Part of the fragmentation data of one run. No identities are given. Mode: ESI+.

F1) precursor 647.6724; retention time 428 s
603.291(100)
629.314(74)
630.328(35)
604.293(33)
557.303(26)
585.273(17)
601.349(15)
619.340(15)
558.345(10)
575.323(9)
611.219(9)
605.271(7)
631.241(7)
500.348(7)
586.305(6)
620.358(6)
576.361(5)
506.262(4)
583.248(4)
534.270(4)
602.357(4)
559.363(4)
612.253(4)
628.235(3)
472.308(3)
502.344(3)
584.283(2)
470.340(2)

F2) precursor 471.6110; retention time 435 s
245.134(100)
340.215(66)
455.306(45)
227.126(41)
453.293(34)
246.135(25)
454.343(20)
437.239(19)
428.252(18)
426.121(18)
295.202(17)
199.105(16)
424.100(16)
259.256(15)
358.218(14)
452.307(13)
425.250(12)
419.197(11)
434.279(10)
335.146(9)
435.250(8)
296.268(8)
325.177(8)
354.255(8)
339.855(8)
339.279(8)
442.168(7)
238.056(7)

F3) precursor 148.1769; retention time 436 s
105.115(100)

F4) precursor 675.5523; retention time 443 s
631.339(100)
657.336(89)
632.319(35)
658.345(34)
585.373(23)
613.350(22)
629.402(21)
647.301(18)
586.329(10)
639.381(10)
648.353(8)
534.352(7)
633.319(7)
528.328(7)
659.352(7)
630.398(6)
603.327(6)
614.351(6)
611.392(4)
529.336(3)
415.245(3)
587.254(3)
604.417(3)
556.333(3)
638.075(3)
535.374(2)
656.240(2)
649.425(2)

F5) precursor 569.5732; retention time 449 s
509.259(100)
510.286(26)
353.185(12)
511.295(3)

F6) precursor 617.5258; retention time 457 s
322.166(100)
421.231(94)
393.270(33)
209.137(18)
323.180(15)
422.174(13)
409.251(13)
394.260(7)
294.096(7)
181.152(7)
296.155(5)
420.657(5)
185.132(3)
504.212(3)
210.081(3)
408.916(3)
599.351(2)
405.143(2)

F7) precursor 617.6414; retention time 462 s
322.138(100)
421.212(93)
393.233(31)
323.161(20)
209.094(17)
409.202(15)
422.264(14)
181.088(7)
394.254(7)
296.143(6)
322.802(6)
422.000(5)
294.158(5)
210.147(4)
504.179(4)
599.227(4)
423.228(4)
410.326(3)
505.421(3)
324.231(3)
321.314(2)
185.219(2)
600.345(2)
185.061(2)
558.097(2)

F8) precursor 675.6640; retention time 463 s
631.300(100)
657.337(56)
658.344(27)
632.297(26)
585.298(20)
613.301(15)
629.363(14)
647.326(10)
528.346(10)
603.247(9)
614.270(8)
633.299(8)
586.307(8)
659.447(6)
630.351(5)
639.363(5)
640.315(4)
534.326(4)
648.382(4)
544.287(3)
604.294(3)
500.255(3)
490.316(3)
518.091(2)
416.311(2)
587.338(2)

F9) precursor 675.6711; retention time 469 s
631.312(100)
657.353(78)
632.350(34)
658.305(26)
585.308(22)
613.313(18)
629.336(13)
647.311(10)
586.297(9)
633.356(7)
603.341(7)
528.304(7)
659.372(6)
639.272(6)
630.278(6)
614.350(6)
648.281(4)
640.354(4)
647.483(4)
534.377(4)
500.242(4)
604.309(4)
611.398(4)
562.302(3)
569.352(3)
649.455(3)
415.245(3)
587.354(3)

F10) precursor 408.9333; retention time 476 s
336.217(100)
322.245(25)
389.240(23)
203.032(21)
337.221(21)
390.292(20)
391.249(12)
275.161(10)
283.180(7)
392.273(6)
363.101(6)
379.263(4)
293.106(4)
323.172(4)
204.103(3)
301.133(3)
291.163(3)
319.202(3)
371.167(2)
338.201(2)
362.288(2)
321.125(2)
265.159(2)

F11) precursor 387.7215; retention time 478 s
203.190(100)
352.299(85)
370.333(72)
204.192(33)
368.351(21)
147.112(15)
376.654(12)
334.300(10)
119.107(9)
314.257(9)
133.107(8)
221.224(8)
175.168(7)
376.186(7)
371.275(6)
377.743(6)
313.116(5)
205.159(5)
161.097(5)
369.300(5)
272.315(5)
121.114(4)
350.335(4)
176.167(4)
377.183(4)
351.333(4)
367.659(3)
107.119(3)

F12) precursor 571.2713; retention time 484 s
555.997(100)
556.989(31)
511.024(28)
538.995(20)
540.995(10)
557.943(10)
511.993(9)
539.997(8)
542.019(3)
513.028(3)
528.081(2)
523.915(2)
496.015(2)

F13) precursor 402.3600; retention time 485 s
205.145(100)
206.158(13)
149.178(11)
383.226(5)
384.383(4)
385.314(4)
383.433(3)
366.352(3)

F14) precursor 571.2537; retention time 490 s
555.980(100)
557.004(31)
511.021(25)
539.003(19)
512.029(10)
531.237(7)
541.026(7)
533.230(7)
557.953(6)
532.267(5)
539.990(5)
541.957(4)
534.173(4)
513.017(3)
525.090(3)
509.270(3)
528.062(2)
526.040(2)
333.292(2)
527.171(2)
523.953(2)

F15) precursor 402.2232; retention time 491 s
201.090(100)
205.172(79)
383.220(77)
329.082(30)
384.262(27)
311.092(20)
382.359(18)
202.094(14)
371.184(11)
385.250(10)
149.114(10)
365.290(9)
206.180(8)
330.041(7)
255.056(6)
307.147(6)
347.218(6)
267.152(5)
183.044(5)
123.130(5)
243.130(5)
257.107(5)
259.073(4)
241.195(4)
283.236(4)
273.082(4)
366.158(4)
313.263(4)

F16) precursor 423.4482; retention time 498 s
405.240(100)
406.264(46)
353.152(35)
395.238(30)
335.146(29)
407.283(24)
251.101(21)
362.253(18)
387.269(18)
365.231(18)
404.270(17)
243.125(17)
281.171(16)
253.185(15)
403.240(14)
377.238(14)
369.258(14)
267.205(14)
331.194(12)
265.147(11)
261.090(11)
325.087(11)
350.113(10)
195.161(10)
351.240(10)
291.253(10)
293.123(10)
317.122(10)

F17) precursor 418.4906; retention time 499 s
401.172(100)
399.230(15)
383.175(12)
400.226(8)
402.157(6)
382.267(5)
329.136(5)
381.245(2)
304.310(2)
361.095(2)

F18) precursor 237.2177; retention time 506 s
118.041(100)
191.166(44)
219.138(38)
159.128(21)
195.021(20)
189.141(18)
201.078(13)
135.108(12)
175.106(9)
185.103(9)
176.128(8)
217.079(8)
203.084(8)
161.114(8)
149.986(7)
121.163(6)
207.083(6)
133.145(6)
147.120(5)
163.126(5)
177.141(5)
186.126(4)
145.056(4)
131.120(3)
107.981(3)
148.946(3)
162.066(3)
201.201(3)

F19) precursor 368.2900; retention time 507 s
350.245(100)
351.297(29)
349.198(25)
348.250(24)
324.227(23)
333.239(9)
311.248(8)
310.316(7)
289.190(7)
352.391(7)
253.101(7)
326.196(6)
255.068(5)
265.184(5)
293.263(5)
309.161(5)
105.116(5)
307.130(5)
251.311(5)
159.167(5)
241.211(5)
200.163(5)
259.119(4)
185.127(4)
331.221(4)
131.022(4)
190.866(4)
157.064(4)

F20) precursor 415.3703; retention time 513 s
119.122(100)
295.025(30)
133.084(16)
397.140(15)
277.030(10)
247.069(6)
127.028(6)
279.084(6)
120.117(6)
259.077(5)
115.079(3)
151.051(3)
398.112(2)
145.084(2)

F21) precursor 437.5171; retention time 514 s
303.061(100)
304.113(21)
418.286(16)
417.175(15)
407.161(9)
419.209(8)
421.264(6)
259.051(5)
161.123(4)
416.863(4)
377.168(4)
231.083(3)
392.141(3)
310.065(3)
408.302(3)
243.195(3)
402.086(2)
414.803(2)
375.158(2)
216.960(2)
349.103(2)
168.979(2)
201.077(2)

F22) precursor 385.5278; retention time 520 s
367.257(100)
368.261(21)
349.192(17)
255.138(15)
271.142(11)
241.161(10)
253.134(9)
225.154(7)
273.137(7)
235.141(7)
227.204(6)
257.103(6)
321.214(6)
211.114(5)
327.187(5)
201.205(5)
295.184(5)
311.189(5)
309.176(5)
259.170(4)
239.123(4)
223.116(4)
173.124(4)
355.175(4)
279.242(4)
337.237(4)
256.126(4)
267.131(4)

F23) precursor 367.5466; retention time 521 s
349.289(100)
350.224(35)
241.151(34)
309.282(32)
293.198(30)
253.156(25)
239.108(24)
255.100(21)
339.259(19)
235.208(19)
291.171(18)
211.069(17)
337.147(17)
259.174(16)
223.194(16)
249.160(15)
209.133(14)
275.202(14)
251.147(14)
229.176(14)
197.126(14)
331.217(13)
225.175(13)
325.217(13)
171.168(13)
311.136(13)
267.149(13)
221.108(12)

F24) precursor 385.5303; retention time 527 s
367.241(100)
368.275(20)
349.238(20)
366.322(17)
255.160(12)
355.262(11)
243.183(10)
241.156(9)
259.184(8)
271.139(8)
253.153(7)
327.260(7)
251.129(7)
235.207(6)
293.239(6)
237.145(6)
279.218(6)
273.163(6)
223.155(6)
239.118(6)
337.302(6)
309.188(5)
257.158(5)
183.143(5)
213.207(5)
211.190(5)
350.289(5)
295.193(4)

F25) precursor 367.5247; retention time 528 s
349.230(100)
348.286(79)
225.133(30)
253.122(30)
350.186(30)
331.221(30)
324.284(30)
241.120(29)
321.195(29)
255.161(29)
309.218(28)
295.180(27)
277.220(26)
239.129(24)
209.211(24)
275.218(23)
293.189(23)
259.147(23)
211.164(21)
201.102(20)
251.159(19)
307.243(19)
265.154(18)
249.141(18)
311.111(17)
237.158(17)
183.077(17)
235.075(17)

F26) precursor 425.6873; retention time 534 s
173.121(100)
407.275(61)
245.187(43)
243.171(19)
297.221(16)
408.232(16)
174.137(13)
244.197(10)
409.213(10)
311.149(8)
337.209(8)
406.274(7)
313.198(7)
341.170(7)
285.177(5)
283.159(5)
389.248(5)
379.281(5)
267.051(4)
325.167(4)
293.211(4)
215.069(4)
327.245(4)
295.260(4)
214.094(3)
229.167(3)
187.148(3)
269.146(3)

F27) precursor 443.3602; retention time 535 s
425.294(100)
407.294(60)
423.279(43)
408.275(19)
426.303(19)
424.304(18)
215.128(18)
389.276(13)
405.257(9)
261.240(8)
319.216(7)
353.242(6)
337.219(6)
355.227(6)
267.128(6)
311.197(5)
327.234(5)
343.234(5)
379.255(5)
283.193(5)
390.262(4)
341.225(4)
325.235(4)
164.133(4)
233.109(4)
315.218(4)
285.123(3)
301.215(3)

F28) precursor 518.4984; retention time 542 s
184.050(100)
500.302(99)
501.266(20)
502.244(7)
499.351(5)
184.987(3)
186.072(2)
416.178(2)
228.147(2)
482.243(2)

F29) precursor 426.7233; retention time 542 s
245.167(100)
409.275(39)
173.093(27)
407.266(18)
174.111(17)
231.142(14)
301.143(7)
410.248(7)
391.255(7)
408.311(6)
389.239(5)
246.193(5)
314.147(5)
355.150(4)
147.095(4)
243.157(4)
217.214(4)
159.032(4)
297.211(3)
215.109(3)
175.113(3)
323.172(3)
309.298(3)
267.106(2)
283.185(2)
392.164(2)
339.173(2)
209.149(2)

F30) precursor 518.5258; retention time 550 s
500.293(100)
184.060(36)
501.295(29)
499.349(8)
498.255(5)
502.242(4)
482.231(3)
487.322(3)

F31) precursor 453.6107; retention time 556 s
175.130(100)
435.240(37)
437.286(17)
436.276(16)
176.126(11)
279.207(7)
419.240(6)
434.196(5)
297.312(4)
366.240(4)
406.129(4)
417.192(3)
418.285(3)
434.363(3)
375.280(3)
393.153(2)
183.113(2)
362.365(2)
410.716(2)
215.097(2)
298.308(2)
311.106(2)

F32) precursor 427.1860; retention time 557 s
409.328(100)
410.286(30)
407.303(14)
391.247(8)
408.343(7)
175.077(6)
283.173(5)
285.158(5)
257.087(4)
339.167(4)
191.145(4)
245.093(3)
389.346(3)
217.196(3)
215.151(3)
325.201(3)
213.064(3)
187.144(3)
392.280(2)
229.140(2)
193.093(2)
314.250(2)
295.200(2)
266.174(2)

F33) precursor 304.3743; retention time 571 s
285.194(100)
212.252(83)
284.274(63)
288.084(37)
232.085(23)
219.158(22)
287.156(19)
286.203(17)
288.304(16)
246.091(10)
289.104(9)
190.991(9)
247.063(9)
217.091(8)
153.079(8)
215.104(8)
280.972(8)
231.030(7)
247.244(7)
256.205(7)
202.084(6)
249.054(5)
187.084(5)
227.080(5)
213.178(4)
243.210(4)
261.143(4)
234.115(3)

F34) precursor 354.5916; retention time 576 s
336.312(100)
294.314(40)
337.323(25)
295.321(9)
312.327(3)
277.289(2)

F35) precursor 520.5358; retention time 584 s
502.330(100)
503.286(27)
184.054(25)
504.198(4)

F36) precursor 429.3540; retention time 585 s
411.297(100)
412.297(32)
409.317(26)
410.245(14)
393.274(10)
369.233(7)
255.098(6)
309.234(5)
311.174(5)
175.114(5)
394.349(4)
285.164(4)
251.135(4)
267.125(4)
323.242(4)
247.166(4)
269.190(3)
201.175(3)
238.053(3)
310.208(2)
173.113(2)
392.316(2)
351.237(2)
281.118(2)
268.152(2)
161.186(2)
291.242(2)

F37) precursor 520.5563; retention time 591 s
502.314(100)
503.228(43)
184.060(34)
177.046(10)
501.230(6)
504.119(4)
185.016(4)
500.875(4)
478.084(4)
448.202(4)
485.201(3)
475.291(3)
420.191(3)
473.303(3)
480.006(3)
512.149(3)
233.105(3)
509.848(3)
356.350(3)
501.591(3)
503.782(3)
443.200(3)
407.277(2)
257.157(2)
504.351(2)
315.095(2)
357.346(2)
268.213(2)

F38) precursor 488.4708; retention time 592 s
470.288(100)
454.304(45)
472.286(31)
471.248(26)
264.061(11)
332.132(10)
290.078(7)
436.260(6)
292.125(4)
452.303(4)
358.124(3)
374.129(3)
256.117(3)
298.138(2)
469.305(2)
342.197(2)
333.071(2)

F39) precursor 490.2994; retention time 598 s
472.308(100)
454.299(89)
473.281(33)
455.288(30)
436.323(20)
437.310(6)
292.124(5)
256.103(5)
456.281(4)
230.106(3)
316.146(3)
298.221(2)
274.094(2)

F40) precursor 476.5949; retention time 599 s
458.274(100)
457.280(37)
459.293(36)
323.279(13)
439.333(11)
440.202(10)
441.196(9)
467.191(7)
411.197(5)
155.178(4)
249.120(4)
460.257(4)
458.870(4)
466.277(3)
305.195(3)
455.319(3)
421.172(3)
437.223(3)
430.144(3)
374.240(3)
260.153(3)
460.837(3)
450.352(3)
432.241(2)

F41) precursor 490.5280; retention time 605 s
472.284(100)
454.323(61)
473.266(28)
455.305(17)
436.227(13)
292.064(9)
437.267(6)
456.265(4)

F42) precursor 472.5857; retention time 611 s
454.276(100)
455.286(29)
316.134(11)
456.265(4)
317.144(3)
274.068(3)
342.157(3)

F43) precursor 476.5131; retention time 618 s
458.306(100)
459.305(25)
440.314(22)
441.286(11)
442.272(5)
460.294(5)
457.371(4)
260.113(4)
303.191(3)
349.169(2)
331.364(2)

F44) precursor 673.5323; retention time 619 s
656.308(100)
654.349(41)
657.292(31)
638.296(20)
655.395(17)
639.320(9)
214.083(7)
598.296(6)
445.164(5)
444.872(5)
228.151(4)
441.356(4)
599.242(3)
656.911(2)
572.288(2)

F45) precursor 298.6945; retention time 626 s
279.168(100)
251.116(73)
209.125(65)
281.294(63)
241.119(62)
280.321(59)
186.026(51)
282.012(38)
253.077(31)
283.072(30)
290.015(29)
201.085(28)
273.772(27)
292.873(26)
153.147(24)
269.328(24)
216.835(23)
194.116(22)
269.142(22)
291.804(19)
166.866(19)
109.048(19)
111.116(18)
159.088(18)
134.999(17)

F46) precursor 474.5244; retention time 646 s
456.298(100)
438.302(40)
457.280(28)
439.269(16)
458.284(6)
440.338(4)
258.041(2)

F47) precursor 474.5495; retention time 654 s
456.288(100)
438.294(36)
457.257(29)
439.305(16)
458.286(9)
455.251(6)
440.318(5)
300.120(3)
258.106(2)
441.224(2)

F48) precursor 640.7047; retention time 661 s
196.135(100)
527.224(45)
214.113(39)
427.207(12)
528.235(11)
612.256(9)
197.147(8)
186.089(7)
445.124(7)
215.123(5)
526.776(5)
314.130(5)
611.982(4)
416.210(4)
444.469(4)
398.914(3)
612.964(3)
299.929(3)
332.272(3)
508.928(2)
622.960(2)
228.209(2)

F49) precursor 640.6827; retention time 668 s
196.131(100)
527.269(41)
214.120(36)
427.265(30)
612.282(16)
197.124(10)
186.140(8)
528.204(7)
215.080(7)
314.140(4)
445.111(4)
428.248(3)
315.113(2)

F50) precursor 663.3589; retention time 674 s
549.261(100)
336.143(72)
449.259(22)
550.259(19)
337.124(12)
354.134(8)
218.099(8)
450.197(6)
338.153(3)
236.067(2)
644.371(2)

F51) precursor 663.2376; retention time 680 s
549.287(100)
336.161(56)
449.187(30)
654.289(25)
337.138(23)
550.261(22)
655.341(11)
535.118(7)
656.407(7)
322.156(6)
218.102(6)
354.155(5)
467.213(5)
350.045(5)
355.190(4)
465.262(4)
562.320(4)
308.102(4)
340.111(3)
655.089(3)
338.175(3)
236.113(3)
644.188(3)
551.352(3)
323.116(3)
219.172(3)
543.241(2)
653.434(2)

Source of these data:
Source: Fungi
Acquired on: amaZon X
Preparation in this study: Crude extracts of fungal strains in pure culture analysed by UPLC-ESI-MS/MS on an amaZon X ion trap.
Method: UPLC-ESI-MS/MS, amaZon X
Material: crude extract of pure fungal culture
Setting: root endosphere isolate
Study: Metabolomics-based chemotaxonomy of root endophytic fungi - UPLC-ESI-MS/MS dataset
